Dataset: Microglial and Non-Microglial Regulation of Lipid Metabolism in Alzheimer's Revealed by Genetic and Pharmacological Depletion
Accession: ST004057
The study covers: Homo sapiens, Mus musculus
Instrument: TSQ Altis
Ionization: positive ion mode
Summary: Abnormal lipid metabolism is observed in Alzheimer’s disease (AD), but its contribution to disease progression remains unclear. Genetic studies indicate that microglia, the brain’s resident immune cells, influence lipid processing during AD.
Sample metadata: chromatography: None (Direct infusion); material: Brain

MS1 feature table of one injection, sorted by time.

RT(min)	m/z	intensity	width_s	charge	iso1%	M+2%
5.54	697.3	4.2e5	276	-	-	-
5.55	603.1	4.8e5	19	-	-	-
5.55	989.3	4.2e5	34	-	-	-
5.55	909.4	4.1e5	38	-	-	-
5.55	761.4	4.0e5	19	-	-	-
5.55	930.4	3.8e5	280	1	71	-
5.56	723.4	5.3e5	60	-	-	-
5.56	838.9	4.0e5	7	-	-	-
5.58	758.7	4.4e5	32	-	-	-
5.58	717.4	4.0e5	7	-	-	-
5.58	998.2	3.8e5	26	-	-	-
5.59	918.5	4.4e5	42	1	85	-
5.59	982.2	3.9e5	13	-	-	-
5.60	700.5	6.2e5	30	-	-	-
5.60	611.7	5.3e5	4	-	-	-
5.60	635.5	4.1e5	23	-	-	-
5.60	865.2	3.9e5	13	-	-	-
5.62	941.4	5.1e5	36	-	-	-
5.62	876.6	4.4e5	7	-	-	-
5.62	613.5	4.4e5	11	-	-	-
5.62	942.0	4.3e5	6	-	-	-
5.62	949.5	4.1e5	16	-	-	-
5.63	857.5	5.0e5	35	-	-	-
5.63	653.3	4.6e5	36	-	-	-
5.63	856.4	4.4e5	17	-	-	-
5.63	953.5	4.1e5	42	-	-	-
5.63	986.4	4.0e5	26	-	-	-
5.63	980.5	4.0e5	34	-	-	-
5.64	827.5	4.5e5	69	-	-	-
5.64	653.5	4.3e5	34	-	-	-
5.66	724.2	4.8e5	26	-	-	-
5.66	646.3	4.8e5	9	-	-	-
5.67	860.5	6.3e5	64	-	-	-
5.67	729.4	5.0e5	45	-	-	-
5.67	905.3	4.1e5	27	-	-	-
5.67	937.5	4.0e5	74	-	-	-
5.68	620.9	4.5e5	24	-	-	-
5.68	748.4	4.2e5	36	-	-	-
5.68	983.5	4.2e5	30	-	-	-
5.68	886.3	4.1e5	16	-	-	-
5.71	932.4	5.5e5	18	-	-	-
5.71	861.4	5.2e5	65	-	-	-
5.71	627.5	4.6e5	26	-	-	-
5.71	876.2	4.3e5	6	1	82	-
5.71	935.3	3.8e5	22	-	-	-
5.72	791.5	5.4e5	339	-	-	-
5.74	670.6	4.9e5	13	-	-	-
5.74	941.0	4.7e5	21	-	-	-
5.74	619.4	4.7e5	32	-	-	-
5.74	664.4	4.1e5	29	-	-	-
5.74	926.5	3.9e5	49	-	-	-
5.74	728.9	3.9e5	19	-	-	-
5.75	637.3	8.7e5	22	-	-	-
5.75	635.1	4.6e5	41	1	50	-
5.75	922.5	4.1e5	16	1	86	-
5.75	673.9	3.8e5	35	-	-	-
5.75	636.3	3.8e5	53	-	-	-
5.76	656.3	6.6e5	6	-	-	-
5.76	636.9	5.4e5	9	-	-	-
5.76	655.4	4.6e5	32	-	-	-
5.76	950.3	4.6e5	59	-	-	-
5.78	864.5	4.9e5	34	-	-	-
5.78	958.5	3.8e5	33	-	-	-
5.79	893.5	5.4e5	26	-	-	-
5.79	630.8	4.2e5	14	-	-	-
5.79	947.4	4.2e5	12	-	-	-
5.79	642.3	3.9e5	34	-	-	-
5.80	669.3	6.5e5	315	-	-	-
5.80	904.3	5.9e5	8	-	-	-
5.80	611.1	4.6e5	54	-	-	-
5.80	618.4	4.4e5	49	-	-	-
5.80	672.8	4.0e5	11	-	-	-
5.80	976.0	3.8e5	14	-	-	-
5.83	725.0	4.8e5	24	-	-	-
5.83	992.8	4.8e5	10	-	-	-
5.83	901.5	4.4e5	49	-	-	-
5.83	801.8	4.3e5	3	-	-	-
5.83	897.9	3.9e5	14	-	-	-
5.83	979.2	3.9e5	46	-	-	-
5.85	778.7	5.3e5	3	-	-	-
5.85	938.0	4.5e5	27	-	-	-
5.85	736.4	4.2e5	25	-	-	-
5.85	604.9	3.9e5	6	-	-	-
5.86	965.6	4.6e5	30	1	63	-
5.86	831.3	4.4e5	10	-	-	-
5.86	648.3	3.8e5	20	-	-	-
5.86	665.1	3.8e5	6	-	-	-
5.89	916.1	5.1e5	6	-	-	-
5.89	633.2	4.5e5	31	-	-	-
5.89	628.2	4.0e5	52	-	-	-
5.89	840.3	3.8e5	9	-	-	-
5.90	968.5	4.7e5	42	-	-	-
5.90	651.1	4.4e5	15	-	-	-
5.90	966.4	4.3e5	18	-	-	-
5.90	912.5	4.0e5	27	-	-	-
5.91	934.5	4.5e5	39	-	-	-
5.91	838.0	4.4e5	7	-	-	-
5.93	639.5	4.5e5	48	-	-	-
5.93	608.7	4.0e5	7	-	-	-
5.97	873.4	4.3e5	40	-	-	-
5.97	974.4	4.2e5	41	-	-	-
5.97	657.4	4.1e5	87	-	-	-
5.97	999.4	3.8e5	15	-	-	-
5.98	846.2	4.2e5	6	-	-	-
5.98	895.8	4.0e5	12	-	-	-
5.98	968.0	4.0e5	18	-	-	-
5.99	876.2	4.5e5	10	-	-	-
5.99	862.1	4.1e5	22	-	-	-
6.01	802.1	4.6e5	7	-	-	-
6.01	874.2	4.2e5	38	-	-	-
6.01	956.9	4.1e5	17	-	-	-
6.01	825.9	4.0e5	7	-	-	-
6.01	747.2	3.9e5	10	-	-	-
6.02	698.4	4.7e5	54	-	-	-
6.03	880.2	4.5e5	14	-	-	-
6.03	659.0	4.4e5	13	-	-	-
6.03	631.7	4.2e5	5	-	-	-
6.05	966.2	4.0e5	9	-	-	-
6.06	856.6	4.6e5	6	-	-	-
6.06	863.6	4.4e5	7	-	-	-
6.06	924.3	4.0e5	16	-	-	-
6.06	762.5	3.8e5	25	-	-	-
6.07	949.5	6.0e5	6	-	-	-
6.07	726.7	4.2e5	11	-	-	-
6.07	893.2	4.2e5	16	-	-	-
6.07	727.9	4.0e5	9	-	-	-
6.09	961.7	4.7e5	5	-	-	-
6.09	679.1	4.5e5	12	-	-	-
6.09	697.0	4.0e5	8	-	-	-
6.09	659.7	4.0e5	8	-	-	-
6.10	668.2	5.0e5	30	-	-	-
6.10	951.3	4.3e5	25	-	-	-
6.10	663.6	3.9e5	22	-	-	-
6.10	875.5	3.8e5	42	-	-	-
6.11	922.8	4.4e5	13	-	-	-
6.11	882.1	4.0e5	21	-	-	-
6.13	914.4	5.8e5	8	-	-	-
6.13	910.4	4.2e5	34	-	-	-
6.13	992.5	4.0e5	14	1	97	-
6.13	640.1	4.0e5	7	-	-	-
6.14	895.0	4.1e5	4	-	-	-
6.14	774.7	3.9e5	7	-	-	-
6.15	640.9	4.6e5	6	-	-	-
6.17	723.5	5.2e5	25	-	-	-
6.17	943.5	4.8e5	38	1	81	-
6.17	751.1	4.2e5	10	-	-	-
6.17	707.8	4.1e5	14	-	-	-
6.18	823.5	5.0e5	6	-	-	-
6.18	600.9	4.1e5	38	-	-	-
6.18	926.2	3.8e5	10	-	-	-
6.19	619.0	4.3e5	35	-	-	-
6.19	710.7	4.1e5	18	-	-	-
6.19	761.4	3.9e5	18	-	-	-
6.19	977.0	3.8e5	26	-	-	-
6.19	875.7	3.8e5	10	-	-	-
6.21	605.3	5.0e5	26	-	-	-
6.21	772.4	4.7e5	63	-	-	-
6.21	828.4	4.3e5	80	-	-	-
6.21	991.6	4.2e5	11	-	-	-
6.21	615.9	3.8e5	7	-	-	-
6.22	857.5	4.2e5	45	-	-	-
6.22	655.7	3.8e5	20	-	-	-
6.23	890.5	4.8e5	60	-	-	-
6.23	973.6	4.0e5	44	-	-	-
6.23	610.7	4.0e5	22	-	-	-
6.23	879.6	3.8e5	29	-	-	-
6.23	904.6	3.8e5	20	-	-	-
6.25	921.4	5.2e5	36	-	-	-
6.25	919.5	4.6e5	7	-	-	-
6.25	644.7	4.3e5	14	-	-	-
6.25	860.3	4.1e5	26	-	-	-
6.25	863.4	3.9e5	36	-	-	-
6.26	623.3	4.2e5	29	-	-	-
6.26	950.9	3.9e5	35	-	-	-
6.27	641.4	5.9e5	18	-	-	-
6.27	990.4	3.9e5	30	1	91	-
6.29	822.7	4.7e5	8	-	-	-
6.29	733.4	4.0e5	80	-	-	-
6.30	976.6	4.3e5	8	-	-	-
6.30	946.5	4.3e5	34	-	-	-
6.30	639.2	4.1e5	27	-	-	-
6.31	637.6	4.4e5	6	-	-	-
6.31	635.4	4.4e5	26	-	-	-
6.31	978.4	4.2e5	47	-	-	-
6.31	773.2	3.9e5	19	-	-	-
6.33	724.4	5.4e5	51	-	-	-
6.33	648.7	4.2e5	8	-	-	-
6.33	870.2	4.0e5	21	-	-	-
6.34	614.8	4.4e5	19	-	-	-
6.34	879.2	4.3e5	25	-	-	-
6.34	638.3	4.2e5	326	-	-	-
6.34	607.4	4.1e5	24	-	-	-
6.34	650.8	4.0e5	33	-	-	-
6.34	698.1	3.9e5	9	-	-	-
6.35	654.4	4.0e5	75	-	-	-
6.35	641.8	3.8e5	10	-	-	-
6.37	656.6	6.6e5	4	-	-	-
6.37	613.5	4.9e5	40	-	-	-
6.37	798.7	4.7e5	6	-	-	-
6.37	655.9	4.0e5	5	-	-	-
6.38	982.7	4.8e5	14	-	-	-
6.38	699.3	4.3e5	58	-	-	-
6.38	929.4	3.8e5	15	-	-	-
6.39	642.8	4.4e5	22	-	-	-
6.39	984.0	3.9e5	24	-	-	-
6.39	712.1	3.8e5	15	-	-	-
6.41	678.3	4.7e5	22	-	-	-
6.41	826.7	4.4e5	6	-	-	-
6.41	606.8	4.4e5	20	-	-	-
6.41	677.3	4.2e5	10	-	-	-
6.41	904.2	3.8e5	13	-	-	-
6.42	874.3	4.3e5	12	-	-	-
6.43	687.4	4.5e5	26	-	-	-
6.43	927.5	4.4e5	25	-	-	-
6.43	877.4	4.2e5	61	-	-	-
6.43	603.1	3.9e5	4	-	-	-
6.43	923.3	3.9e5	51	-	-	-
6.46	655.3	5.1e5	13	-	-	-
6.46	763.5	4.4e5	63	-	-	-
6.46	916.6	4.1e5	42	-	-	-
6.46	732.9	4.1e5	13	-	-	-
6.46	863.1	4.0e5	11	-	-	-
6.47	637.2	6.4e5	33	-	-	-
6.47	840.2	5.7e5	14	-	-	-
6.47	941.8	4.0e5	8	-	-	-
6.47	896.2	3.9e5	6	-	-	-
6.49	725.6	8.1e5	12	-	-	-
6.49	724.6	6.0e5	14	-	-	-
6.49	650.4	4.2e5	30	-	-	-
6.49	884.6	4.1e5	9	-	-	-
6.49	843.5	3.9e5	52	-	-	-
6.50	722.6	6.2e5	6	-	-	-
6.50	785.7	4.9e5	8	-	-	-
6.50	871.5	4.1e5	34	-	-	-
6.51	714.3	4.6e5	14	-	-	-
6.51	935.3	4.3e5	32	-	-	-
6.51	715.3	4.1e5	26	-	-	-
6.51	863.7	4.0e5	18	-	-	-
6.51	937.4	3.9e5	22	-	-	-
6.53	700.0	4.4e5	6	-	-	-
6.53	701.4	4.2e5	60	-	-	-
6.53	662.9	4.2e5	20	-	-	-
6.54	657.2	4.7e5	14	-	-	-
6.54	841.1	4.3e5	23	-	-	-
6.55	940.3	4.3e5	30	-	-	-
6.55	677.7	4.2e5	6	-	-	-
6.55	631.1	4.2e5	9	-	-	-
6.57	732.6	5.0e5	7	-	-	-
6.57	824.9	4.4e5	10	-	-	-
6.57	678.8	4.4e5	14	-	-	-
6.57	992.2	4.3e5	10	1	80	-
6.57	989.1	4.0e5	11	-	-	-
6.57	620.8	4.0e5	16	-	-	-
6.58	611.4	5.9e5	39	-	-	-
6.59	641.4	5.0e5	15	-	-	-
6.59	744.5	4.4e5	24	-	-	-
6.59	891.4	4.3e5	49	-	-	-
6.59	613.7	4.2e5	13	-	-	-
6.61	852.5	7.3e5	343	-	-	-
6.61	962.5	5.3e5	27	-	-	-
6.62	778.7	5.5e5	13	-	-	-
6.62	890.7	4.0e5	7	-	-	-
6.63	704.5	4.5e5	12	-	-	-
6.65	729.5	7.0e5	6	-	-	-
6.65	653.0	4.7e5	22	-	-	-
6.65	750.7	4.4e5	24	-	-	-
6.65	944.4	4.3e5	24	1	91	-
6.65	628.6	3.9e5	24	-	-	-
6.67	973.5	5.7e5	5	1	75	-
6.67	972.5	5.5e5	6	-	-	-
6.67	709.4	4.8e5	90	-	-	-
6.67	971.4	4.4e5	11	-	-	-
6.67	712.3	4.0e5	26	-	-	-
6.67	988.9	3.8e5	4	-	-	-
6.69	848.2	6.1e5	10	-	-	-
6.69	657.5	4.3e5	9	-	-	-
6.69	968.1	4.0e5	21	-	-	-
6.71	875.2	4.8e5	25	-	-	-
6.73	868.0	4.3e5	11	-	-	-
6.73	669.6	4.2e5	5	-	-	-
6.73	955.1	4.0e5	23	-	-	-
6.73	914.7	4.0e5	6	-	-	-
6.73	862.6	3.9e5	18	-	-	-
6.73	899.3	3.9e5	14	-	-	-
6.74	764.4	7.9e5	11	-	-	-
6.74	854.1	5.0e5	15	-	-	-
6.75	908.7	4.2e5	19	-	-	-
6.77	647.7	5.2e5	23	-	-	-
6.77	900.8	3.8e5	11	-	-	-
6.78	914.3	3.9e5	26	-	-	-
6.81	801.2	4.4e5	15	-	-	-
6.82	830.2	5.6e5	18	-	-	-
6.82	894.6	4.3e5	10	-	-	-
6.83	798.4	8.4e5	72	-	-	-
6.83	669.5	4.7e5	10	-	-	-
6.85	907.3	4.0e5	51	-	-	-
6.86	634.9	4.4e5	6	-	-	-
6.86	916.3	4.1e5	8	-	-	-
6.87	935.1	4.1e5	16	-	-	-
6.90	938.2	4.1e5	7	-	-	-
